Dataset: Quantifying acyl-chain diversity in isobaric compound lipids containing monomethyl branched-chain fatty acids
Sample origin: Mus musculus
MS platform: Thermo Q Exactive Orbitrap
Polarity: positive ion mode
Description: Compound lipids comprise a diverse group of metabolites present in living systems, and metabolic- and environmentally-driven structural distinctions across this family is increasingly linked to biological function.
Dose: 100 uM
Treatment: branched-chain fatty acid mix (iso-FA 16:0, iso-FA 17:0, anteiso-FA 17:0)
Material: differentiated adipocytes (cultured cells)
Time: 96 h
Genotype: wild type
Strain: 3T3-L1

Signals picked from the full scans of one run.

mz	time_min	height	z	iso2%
896.7689	1.11	6.9e5	1	-
851.7098	1.11	6.6e5	1	-
873.7719	1.11	6.3e5	-	-
823.6793	1.11	6.0e5	1	-
813.6855	1.11	5.8e5	1	-
894.7542	1.11	5.5e5	1	-
855.7416	1.11	5.5e5	1	-
754.5358	1.11	5.4e5	-	-
898.7838	1.11	5.3e5	1	-
834.6007	1.11	5.2e5	-	-
843.6829	1.11	5.2e5	-	-
731.6056	1.11	5.1e5	-	-
764.6755	1.11	4.9e5	-	-
799.6777	1.11	4.9e5	-	-
832.7382	1.11	4.8e5	1	-
774.6003	1.11	4.8e5	-	-
870.7532	1.11	4.8e5	1	-
860.7697	1.11	4.6e5	-	-
868.7381	1.11	4.4e5	-	-
803.7817	1.11	4.2e5	-	-
869.6979	1.11	4.0e5	1	-
766.5742	1.11	3.8e5	-	-
769.6418	1.11	3.8e5	-	-
797.6630	1.11	3.7e5	1	-
718.5735	1.11	3.7e5	-	-
778.5383	1.11	3.6e5	-	-
551.5034	1.11	3.6e5	-	-
799.7505	1.11	3.5e5	-	-
718.5375	1.11	3.4e5	-	-
701.5577	1.11	3.3e5	-	-
496.3394	1.11	3.2e5	-	-
566.5697	1.11	3.2e5	-	-
748.6565	1.11	3.1e5	-	-
550.4909	1.11	3.0e5	-	-
811.6685	1.11	2.9e5	-	-
746.6048	1.11	2.8e5	-	-
867.6837	1.11	2.8e5	1	-
774.5637	1.11	2.7e5	-	-
720.5527	1.11	2.7e5	-	-
871.7121	1.11	2.5e5	-	-
839.6505	1.11	2.5e5	1	-
836.6151	1.11	2.4e5	-	-
881.7561	1.11	2.3e5	-	-
836.8375	1.11	2.3e5	-	-
704.5231	1.11	2.3e5	-	-
787.6682	1.11	2.2e5	-	-
368.4246	1.11	2.2e5	-	-
880.7419	1.11	2.1e5	-	-
744.5535	1.11	2.1e5	-	-
520.5087	1.19	4.7e5	-	-
732.5538	1.22	1.8e6	1	-
760.5849	1.22	1.6e6	1	16
758.5695	1.22	9.0e5	1	-
734.5686	1.22	7.6e5	1	-
520.5088	1.22	5.8e5	1	-
780.5540	1.22	5.6e5	1	-
786.6007	1.22	5.4e5	1	-
782.5688	1.22	5.3e5	1	-
703.5747	1.22	4.9e5	1	-
808.5853	1.22	4.7e5	1	-
788.6159	1.22	4.5e5	1	-
565.5667	1.22	3.4e5	1	-
810.5999	1.22	3.3e5	1	-
537.5360	1.22	3.1e5	1	-
741.6133	1.22	3.1e5	-	-
784.5844	1.22	2.9e5	1	-
730.5381	1.22	2.5e5	1	-
806.5697	1.22	2.5e5	1	-
792.7075	1.23	8.3e5	-	-
818.7235	1.29	1.4e6	1	-
794.7229	1.29	1.3e6	1	-
829.7980	1.29	9.6e5	1	-
792.7073	1.29	9.5e5	1	-
827.7821	1.29	5.8e5	1	-
872.7695	1.29	3.6e5	-	-
808.7385	1.29	3.3e5	1	-
806.7231	1.29	2.5e5	1	-
844.7387	1.29	2.5e5	-	-
896.7691	1.29	2.5e5	-	-
766.6911	1.29	2.4e5	-	-
801.7671	1.29	2.2e5	-	-
894.7546	1.29	2.2e5	1	-
758.5696	1.29	1.8e6	1	-
734.5684	1.29	1.6e6	1	9
780.5538	1.29	1.2e6	1	-
782.5686	1.29	1.2e6	1	-
703.5749	1.29	1.1e6	1	14
786.6007	1.29	9.8e5	1	-
808.5850	1.29	9.2e5	1	-
788.6158	1.29	8.0e5	1	15
810.5995	1.29	6.9e5	1	-
741.6133	1.29	6.6e5	1	13
784.5844	1.29	6.1e5	1	-
730.5385	1.29	6.1e5	1	-
806.5695	1.29	5.0e5	1	-
746.5691	1.29	3.9e5	1	-
756.5532	1.29	3.5e5	1	-
754.5364	1.29	3.2e5	1	-
739.5979	1.29	3.0e5	1	-
706.5385	1.29	2.6e5	1	-
767.6290	1.29	2.4e5	1	-
794.7227	1.34	1.6e6	1	-
792.7075	1.34	1.3e6	1	-
829.7978	1.34	1.1e6	1	-
796.7371	1.34	7.6e5	1	12
827.7821	1.34	7.5e5	1	-
834.7543	1.34	7.1e5	1	-
520.5087	1.34	6.9e5	1	-
808.7384	1.34	3.8e5	1	-
565.5665	1.34	3.4e5	1	-
766.6914	1.34	3.4e5	1	-
844.7389	1.34	3.2e5	1	-
896.7689	1.34	3.0e5	1	-
801.7672	1.34	3.0e5	1	-
790.6920	1.34	3.0e5	1	-
537.5362	1.34	2.9e5	1	-
806.7229	1.34	2.8e5	1	-
549.4875	1.34	2.7e5	1	-
894.7543	1.34	2.3e5	1	-
870.7536	1.34	2.3e5	1	-
832.7385	1.34	2.2e5	1	-
874.7855	1.36	1.8e6	1	-
878.8147	1.36	1.5e6	1	22
857.8283	1.36	1.0e6	1	29
855.8134	1.36	8.8e5	1	-
836.7696	1.36	7.2e5	1	-
904.8315	1.36	6.7e5	1	-
902.8167	1.36	6.7e5	1	-
862.7853	1.36	6.5e5	1	-
864.8006	1.36	5.5e5	1	28
831.8118	1.36	4.9e5	1	15
872.7693	1.36	4.8e5	1	-
883.8446	1.36	3.6e5	1	-
885.8600	1.36	3.4e5	1	24
890.8170	1.36	3.1e5	1	-
892.8318	1.36	3.0e5	1	27
860.7696	1.36	2.9e5	1	-
900.8002	1.36	2.9e5	1	-
898.7838	1.36	2.4e5	1	-
818.7241	1.39	1.5e6	1	-
792.7078	1.39	1.0e6	1	-
520.5089	1.39	7.1e5	1	-
565.5667	1.39	3.5e5	1	-
761.5886	1.39	3.3e5	1	-
758.5698	1.39	3.2e5	-	-
733.5573	1.39	3.1e5	-	-
734.5689	1.39	3.1e5	-	-
537.5359	1.39	2.7e5	-	-
844.7393	1.39	2.6e5	-	-
790.6923	1.39	2.5e5	1	-
549.4877	1.39	2.4e5	-	-
786.6012	1.39	2.4e5	-	-
876.8008	1.42	1.7e6	1	-
902.8170	1.42	3.9e5	1	-
904.8320	1.42	3.7e5	1	-
864.8008	1.42	3.7e5	1	23
883.8451	1.42	2.4e5	1	-
890.8173	1.42	2.4e5	1	-
818.7238	1.42	1.7e6	1	-
794.7229	1.42	1.6e6	1	-
874.7857	1.42	1.3e6	1	-
792.7076	1.42	1.1e6	1	-
829.7981	1.42	1.0e6	1	-
855.8134	1.42	7.2e5	1	-
827.7826	1.42	7.2e5	1	-
857.8287	1.42	6.9e5	1	23
836.7696	1.42	6.3e5	1	-
834.7545	1.42	6.2e5	1	-
862.7854	1.42	4.8e5	1	-
872.7696	1.42	4.2e5	1	-
520.5088	1.42	4.1e5	1	-
808.7388	1.42	3.6e5	1	-
844.7390	1.42	3.1e5	1	-
766.6914	1.42	3.0e5	1	-
896.7693	1.42	2.7e5	1	-
806.7232	1.42	2.6e5	1	-
801.7672	1.42	2.6e5	1	-
790.6918	1.42	2.4e5	-	-
898.7844	1.42	2.4e5	1	-
870.7541	1.42	2.2e5	1	-
894.7541	1.42	2.1e5	1	-
734.5690	1.43	2.4e5	-	-
732.5540	1.44	5.8e5	-	-
760.5852	1.44	5.6e5	-	-
758.5697	1.44	2.8e5	1	-
846.7551	1.48	1.7e6	1	-
876.8010	1.48	1.7e6	-	-
818.7244	1.48	1.1e6	1	-
874.7859	1.48	1.1e6	1	-
794.7233	1.48	1.1e6	1	-
792.7082	1.48	7.4e5	1	-
829.7984	1.48	7.1e5	1	-
857.8290	1.48	5.8e5	-	-
855.8138	1.48	5.1e5	1	-
796.7375	1.48	4.7e5	1	15
836.7699	1.48	4.5e5	1	-
827.7825	1.48	4.4e5	1	-
834.7545	1.48	4.4e5	-	-
862.7858	1.48	3.7e5	-	-
902.8170	1.48	3.7e5	1	-
825.6946	1.48	3.2e5	1	-
872.7702	1.48	2.9e5	1	-
808.7390	1.48	2.7e5	-	-
520.5090	1.48	2.5e5	1	-
853.7257	1.48	2.4e5	-	-
766.6920	1.48	2.3e5	1	-
827.7097	1.49	2.7e5	-	-
878.8155	1.52	6.7e5	1	-
877.8045	1.52	6.6e5	-	-
853.8023	1.52	3.7e5	1	-
864.8012	1.52	3.3e5	1	23
858.8329	1.52	3.1e5	1	18
904.8324	1.52	3.1e5	1	-
835.7581	1.52	2.5e5	-	-
863.7890	1.52	2.2e5	-	-
890.8175	1.52	2.2e5	1	-
746.5693	1.58	1.6e6	1	24
741.6135	1.58	1.6e6	1	10
784.5844	1.58	1.5e6	1	-
810.5994	1.58	1.4e6	1	29
496.3400	1.58	1.3e6	-	-
806.5695	1.58	1.1e6	1	-
739.5981	1.58	9.3e5	1	-
756.5538	1.58	8.7e5	1	-
754.5367	1.58	8.4e5	1	-
706.5385	1.58	7.2e5	1	-
494.3241	1.58	7.0e5	-	-
678.4793	1.58	6.7e5	1	11
634.4531	1.58	6.4e5	1	-
522.3556	1.58	6.2e5	-	-
774.6008	1.58	5.9e5	1	-
524.3716	1.58	5.8e5	-	-
722.5062	1.58	5.8e5	1	-
410.4719	1.58	5.4e5	-	-
590.4272	1.58	5.4e5	1	-
767.6287	1.58	5.3e5	1	-
746.5338	1.58	5.0e5	1	-
546.4006	1.58	4.9e5	1	-
718.5385	1.58	4.9e5	1	-
766.5326	1.58	4.8e5	1	-
720.5537	1.58	4.7e5	1	-
774.5640	1.58	4.6e5	-	-
778.5383	1.58	4.0e5	-	-
834.6008	1.58	3.3e5	1	-
744.5539	1.58	3.1e5	1	-
502.3738	1.58	3.1e5	1	-
810.5583	1.58	3.1e5	1	-
704.5253	1.58	3.1e5	-	-
558.4214	1.58	2.9e5	-	-
804.5516	1.58	2.7e5	1	-
772.5849	1.58	2.7e5	1	-
731.6065	1.58	2.6e5	-	-
616.4635	1.58	2.6e5	-	-
766.5742	1.58	2.6e5	1	-
748.6569	1.58	2.4e5	-	-
674.5067	1.58	2.3e5	-	-
768.5515	1.58	2.2e5	-	-
614.4834	1.58	2.2e5	-	-
813.6837	1.58	2.2e5	1	-
570.4576	1.58	2.2e5	-	-
718.5744	1.58	2.2e5	-	-
500.3792	1.58	2.1e5	-	-
332.3309	1.58	2.1e5	-	-
848.7710	1.72	5.6e5	-	-
822.7549	1.72	3.7e5	-	-
820.7400	1.72	3.7e5	-	-
846.7558	1.72	2.4e5	-	-
732.5545	1.72	4.3e5	-	-
760.5857	1.72	4.0e5	1	15
758.5703	1.72	2.2e5	-	-
732.5544	1.93	8.8e5	1	29
760.5857	1.93	7.1e5	1	14
758.5703	1.93	3.7e5	1	-
279.0935	1.93	3.0e5	1	-
558.4215	1.93	2.3e5	-	-
288.9218	2.43	3.9e5	1	-
226.9514	2.47	3.4e5	-	-
476.3064	2.50	4.9e5	1	-
481.3999	2.50	4.5e5	1	6
604.3539	2.50	2.8e5	1	-
648.3800	2.50	2.6e5	-	-
241.2034	2.51	1.3e6	2	-
432.2801	2.51	6.1e5	-	-
560.3277	2.51	2.6e5	-	-
388.2539	2.52	6.4e5	-	-
327.2010	2.53	3.2e5	-	-
413.2659	2.54	1.4e6	-	-
239.1487	2.54	9.0e5	-	-
520.3327	2.54	3.4e5	-	-
325.2274	2.55	4.1e5	1	-
564.3590	2.55	2.4e5	-	-
344.2276	2.55	5.2e5	1	-
300.2014	2.56	2.9e5	-	-
504.3012	2.56	2.3e5	1	-
283.1749	2.57	6.9e5	-	-
416.2851	2.57	2.7e5	1	-
328.2325	2.58	3.7e5	1	-
372.2588	2.58	3.7e5	1	-
320.2945	2.58	3.5e5	-	-
474.3270	2.58	3.5e5	1	-
620.4212	2.58	2.2e5	-	-
430.3008	2.59	5.2e5	1	-
311.2061	2.59	4.0e5	1	-
518.3532	2.59	2.3e5	1	-
284.2064	2.59	2.1e5	-	-
576.3950	2.59	3.1e5	-	-
386.2744	2.60	6.0e5	1	-
267.1799	2.60	4.8e5	1	-
369.2479	2.60	2.4e5	-	-
849.7732	2.64	2.2e5	-	-
325.2480	2.66	5.6e5	-	-
532.3688	2.66	4.2e5	-	-
342.2482	2.66	4.0e5	-	-
326.2527	2.66	2.7e5	-	-
444.3162	2.66	1.0e6	-	-
281.1955	2.66	7.4e5	-	-
488.3425	2.66	6.9e5	-	-
325.2217	2.66	5.3e5	-	-
634.4361	2.66	4.8e5	-	-
545.3756	2.66	3.9e5	-	-
618.4247	2.66	3.7e5	-	-
678.4620	2.66	2.7e5	-	-
502.3578	2.68	1.5e6	1	-
400.2898	2.68	1.3e6	1	-
546.3839	2.68	1.1e6	1	-
648.4519	2.68	1.1e6	1	-
603.4177	2.68	1.1e6	2	-
692.4780	2.68	8.8e5	1	-
581.4049	2.68	8.1e5	2	-
590.4099	2.68	7.9e5	1	-
750.5194	2.68	7.7e5	-	-
654.4521	2.68	7.2e5	2	-
271.1508	2.68	7.1e5	-	-
530.3713	2.68	6.9e5	-	-
552.3841	2.68	6.8e5	2	-
501.3496	2.68	6.8e5	-	-
574.3976	2.68	6.7e5	-	-
356.2635	2.68	6.4e5	-	-
625.4312	2.68	6.2e5	-	-
508.3580	2.68	6.2e5	2	-
727.4993	2.68	6.1e5	2	-
698.4780	2.68	5.9e5	2	-
348.3254	2.68	5.8e5	-	-
669.4572	2.68	5.5e5	2	-
736.5044	2.68	5.2e5	1	-
596.4102	2.68	5.2e5	2	-
428.2850	2.68	4.9e5	-	-
676.9670	2.68	4.8e5	-	-
479.3368	2.68	4.6e5	-	-
414.2692	2.68	4.5e5	-	-
383.2634	2.68	4.5e5	-	-
523.3632	2.68	4.4e5	-	-
627.1057	2.68	4.2e5	3	-
705.9882	2.68	4.2e5	-	-
647.9460	2.68	4.2e5	-	-
637.4417	2.68	4.2e5	-	-
530.3529	2.68	3.4e5	-	-
779.0357	2.68	3.4e5	-	-
472.3114	2.68	3.4e5	-	-
588.7412	2.68	3.0e5	-	-
838.5728	2.68	3.0e5	-	-
750.0144	2.68	2.9e5	-	-
573.7319	2.68	2.9e5	3	-
237.1693	2.68	2.9e5	-	-
603.0827	2.68	2.8e5	-	-
801.0478	2.68	2.6e5	-	-
577.4009	2.68	2.5e5	-	-
772.0278	2.68	2.5e5	-	-
661.4591	2.69	1.5e6	1	-
690.4810	2.69	1.2e6	-	-
458.3317	2.69	1.2e6	1	-
604.4258	2.69	1.1e6	1	-
560.3996	2.69	9.5e5	-	-
339.2371	2.69	9.3e5	-	-
559.3916	2.69	9.1e5	2	-
792.5470	2.69	8.4e5	1	65
706.4934	2.69	8.4e5	-	-
610.4261	2.69	8.1e5	2	-
639.4467	2.69	7.7e5	2	-
683.4728	2.69	7.5e5	2	-
724.5022	2.69	7.2e5	3	-
729.1717	2.69	6.6e5	3	-
661.1272	2.69	6.6e5	-	-
676.1349	2.69	6.6e5	3	-
743.8478	2.69	6.3e5	3	-
764.5350	2.69	6.1e5	-	-
641.7818	2.69	5.9e5	3	-
712.4942	2.69	5.7e5	2	-
612.4266	2.69	5.6e5	3	-
758.5243	2.69	5.6e5	3	-
792.8785	2.69	5.6e5	-	-
295.2109	2.69	5.5e5	-	-
537.3787	2.69	5.5e5	2	-
808.5610	2.69	5.2e5	-	-
690.8107	2.69	5.2e5	3	-
880.6069	2.69	5.0e5	-	-
773.2008	2.69	4.8e5	3	-
632.9411	2.69	4.7e5	-	-
756.5209	2.69	4.6e5	2	-
661.9621	2.69	4.5e5	-	-
